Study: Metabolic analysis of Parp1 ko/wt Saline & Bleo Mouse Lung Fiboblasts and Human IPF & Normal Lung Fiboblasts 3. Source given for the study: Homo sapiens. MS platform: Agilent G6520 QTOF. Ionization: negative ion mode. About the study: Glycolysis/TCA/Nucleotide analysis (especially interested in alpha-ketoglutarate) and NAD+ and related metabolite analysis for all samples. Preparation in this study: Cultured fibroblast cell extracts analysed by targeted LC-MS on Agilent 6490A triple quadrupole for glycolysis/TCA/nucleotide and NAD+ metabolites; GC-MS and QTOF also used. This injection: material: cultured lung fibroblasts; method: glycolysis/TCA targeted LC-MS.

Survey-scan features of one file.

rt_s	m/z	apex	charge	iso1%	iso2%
1030	967.999	1.3e3	-	-	-
1030	958.237	7.8e2	-	-	-
1031	526.995	2.1e3	-	-	-
1031	780.025	1.5e3	-	-	-
1031	319.037	1.0e3	-	-	-
1031	264.040	8.0e2	-	-	-
1031	982.299	7.8e2	-	-	-
1032	326.983	3.4e3	-	-	-
1032	278.033	3.3e3	-	-	-
1032	211.001	1.8e3	-	-	-
1032	896.015	1.6e3	-	-	-
1032	495.058	1.1e3	-	-	-
1032	560.073	8.6e2	-	-	-
1032	726.010	8.1e2	-	-	-
1033	231.014	1.8e3	-	-	-
1033	364.942	1.5e3	-	-	-
1033	348.966	1.3e3	-	-	-
1034	326.980	3.4e3	-	-	-
1034	511.021	2.4e3	1	24	-
1034	431.033	1.5e3	-	-	-
1034	1007.995	9.8e2	-	-	-
1034	299.005	9.7e2	-	-	-
1034	358.090	8.5e2	-	-	-
1035	134.916	1.7e3	-	-	-
1035	525.071	1.7e3	-	-	-
1035	571.043	1.3e3	-	-	-
1035	686.139	8.5e2	-	-	-
1035	396.945	8.3e2	-	-	-
1035	646.951	7.9e2	-	-	-
1036	319.041	1.3e3	-	-	-
1036	220.982	8.9e2	-	-	-
1037	549.061	3.2e3	-	-	-
1037	341.023	2.5e3	-	-	-
1037	281.003	2.0e3	-	-	-
1037	348.088	1.3e3	-	-	-
1037	416.923	1.2e3	-	-	-
1037	216.915	1.1e3	-	-	-
1037	351.054	8.1e2	-	-	-
1037	384.985	8.0e2	-	-	-
1037	823.050	7.7e2	-	-	-
1038	387.000	2.3e3	-	-	-
1038	763.978	1.2e3	-	-	-
1038	654.971	1.1e3	-	-	-
1038	490.043	1.0e3	-	-	-
1038	801.059	9.9e2	-	-	-
1038	223.017	8.2e2	-	-	-
1039	784.147	3.6e3	1	37	-
1039	394.945	3.1e3	-	-	-
1039	173.006	2.0e3	-	-	-
1039	888.083	1.7e3	-	-	-
1039	305.041	1.6e3	-	-	-
1039	118.942	1.5e3	-	-	-
1039	726.020	1.3e3	-	-	-
1039	408.976	1.1e3	-	-	-
1039	296.976	1.1e3	-	-	-
1039	231.005	1.0e3	-	-	-
1039	885.001	9.1e2	-	-	-
1039	435.061	8.0e2	-	-	-
1040	926.040	2.6e3	1	35	-
1040	318.978	2.2e3	-	-	-
1040	618.083	1.7e3	-	-	-
1040	291.033	1.1e3	-	-	-
1040	638.995	1.1e3	-	-	-
1040	869.018	9.1e2	-	-	-
1040	1045.993	8.1e2	-	-	-
1040	392.908	7.8e2	-	-	-
1040	300.976	7.7e2	-	-	-
1041	910.065	1.7e3	-	-	-
1041	160.961	1.6e3	-	-	-
1041	494.045	1.5e3	-	-	-
1041	676.953	1.1e3	-	-	-
1041	741.993	9.9e2	-	-	-
1041	308.074	8.5e2	-	-	-
1041	391.570	8.4e2	-	-	-
1041	190.035	7.8e2	-	-	-
1042	334.951	1.9e3	-	-	-
1042	666.011	1.6e3	-	-	-
1042	134.913	1.4e3	-	-	-
1042	817.035	1.1e3	-	-	-
1042	660.972	1.0e3	-	-	-
1042	542.037	8.6e2	-	-	-
1042	839.014	8.5e2	-	-	-
1042	390.911	8.3e2	-	-	-
1043	701.989	1.9e3	-	-	-
1043	984.004	1.4e3	-	-	-
1043	135.028	1.2e3	-	-	-
1043	614.962	1.1e3	-	-	-
1043	620.023	1.1e3	-	-	-
1044	904.056	1.7e3	-	-	-
1044	942.015	1.3e3	-	-	-
1044	847.052	1.2e3	-	-	-
1044	332.040	1.1e3	-	-	-
1044	382.098	1.0e3	-	-	-
1044	650.035	9.4e2	-	-	-
1044	681.985	9.3e2	-	-	-
1045	582.071	2.7e3	-	-	-
1045	629.059	2.0e3	1	31	-
1045	429.019	2.0e3	-	-	-
1045	706.992	1.9e3	-	-	-
1045	278.031	1.8e3	-	-	-
1045	200.056	1.5e3	-	-	-
1045	285.100	8.9e2	-	-	-
1046	522.040	1.8e3	1	39	-
1046	703.982	1.1e3	-	-	-
1046	466.975	1.0e3	-	-	-
1046	174.040	9.3e2	-	-	-
1046	686.011	8.6e2	-	-	-
1046	856.980	8.0e2	-	-	-
1047	959.981	1.7e3	-	-	-
1047	885.013	1.6e3	1	37	-
1047	984.013	1.4e3	-	-	-
1047	395.974	1.3e3	-	-	-
1047	535.038	1.1e3	-	-	-
1047	620.031	1.0e3	-	-	-
1047	900.986	9.8e2	-	-	-
1047	380.000	9.7e2	-	-	-
1047	684.993	9.5e2	-	-	-
1047	140.011	7.6e2	-	-	-
1048	249.034	1.0e3	-	-	-
1048	453.016	9.9e2	-	-	-
1048	989.044	8.3e2	-	-	-
1048	447.057	8.1e2	-	-	-
1048	253.216	7.7e2	-	-	-
1049	660.959	1.7e3	-	-	-
1049	516.051	1.5e3	-	-	-
1049	669.104	1.4e3	-	-	-
1049	359.999	1.4e3	-	-	-
1049	863.024	1.1e3	-	-	-
1049	717.965	1.1e3	-	-	-
1049	122.026	9.7e2	-	-	-
1049	281.250	8.6e2	-	-	-
1049	145.013	8.6e2	-	-	-
1049	640.953	7.7e2	-	-	-
1049	576.069	7.6e2	-	-	-
1050	344.028	1.6e3	-	-	-
1050	624.983	1.4e3	-	-	-
1050	664.115	1.1e3	-	-	-
1050	662.955	9.6e2	-	-	-
1050	227.200	8.0e2	-	-	-
1051	282.020	1.9e3	-	-	-
1051	535.032	1.0e3	-	-	-
1051	646.044	1.0e3	-	-	-
1051	991.089	8.9e2	-	-	-
1051	299.007	8.3e2	-	-	-
1051	223.019	7.8e2	-	-	-
1051	988.015	7.6e2	-	-	-
1052	1031.014	1.4e3	-	-	-
1052	968.009	1.3e3	-	-	-
1052	715.097	1.3e3	1	47	-
1052	583.057	1.3e3	-	-	-
1052	950.059	1.2e3	-	-	-
1052	1005.971	1.0e3	-	-	-
1052	934.081	9.0e2	-	-	-
1052	385.006	8.3e2	-	-	-
1052	990.037	8.1e2	-	-	-
1052	989.014	7.8e2	-	-	-
1053	134.046	2.2e3	-	-	-
1053	247.042	1.7e3	-	-	-
1053	972.040	1.1e3	-	-	-
1053	337.053	8.2e2	-	-	-
1053	538.034	7.8e2	-	-	-
1054	428.057	2.8e3	-	-	-
1054	731.071	2.2e3	1	26	-
1054	406.011	2.0e3	-	-	-
1054	421.987	2.0e3	-	-	-
1054	297.068	1.3e3	-	-	-
1054	313.044	1.2e3	-	-	-
1054	405.023	8.4e2	-	-	-
1055	396.959	1.8e3	-	-	-
1055	708.044	1.7e3	-	-	-
1055	94.980	9.4e2	-	-	-
1055	418.944	9.3e2	-	-	-
1055	477.943	8.7e2	-	-	-
1055	493.022	7.5e2	-	-	-
1055	1063.017	7.5e2	-	-	-
1056	360.982	3.2e3	-	-	-
1056	345.010	2.4e3	-	-	-
1056	380.987	1.5e3	1	30	69
1056	692.069	1.4e3	-	-	-
1056	424.030	1.3e3	-	-	-
1056	157.121	1.2e3	-	-	-
1056	647.063	1.1e3	-	-	-
1056	700.975	9.3e2	-	-	-
1056	280.025	8.8e2	-	-	-
1056	503.966	7.7e2	-	-	-
1057	466.012	3.2e3	1	17	-
1057	503.976	1.0e3	-	-	-
1057	394.951	8.6e2	-	-	-
1058	442.985	1.9e3	-	-	-
1058	706.992	1.9e3	-	-	-
1058	685.011	1.0e3	-	-	-
1058	401.001	1.0e3	-	-	-
1058	290.033	9.0e2	-	-	-
1058	539.950	8.6e2	-	-	-
1058	378.980	8.4e2	-	-	-
1059	722.959	9.0e2	-	-	-
1059	480.947	7.6e2	-	-	-
1060	458.960	2.2e3	-	-	-
1061	601.942	9.6e2	-	-	-
1061	556.934	8.4e2	-	-	-
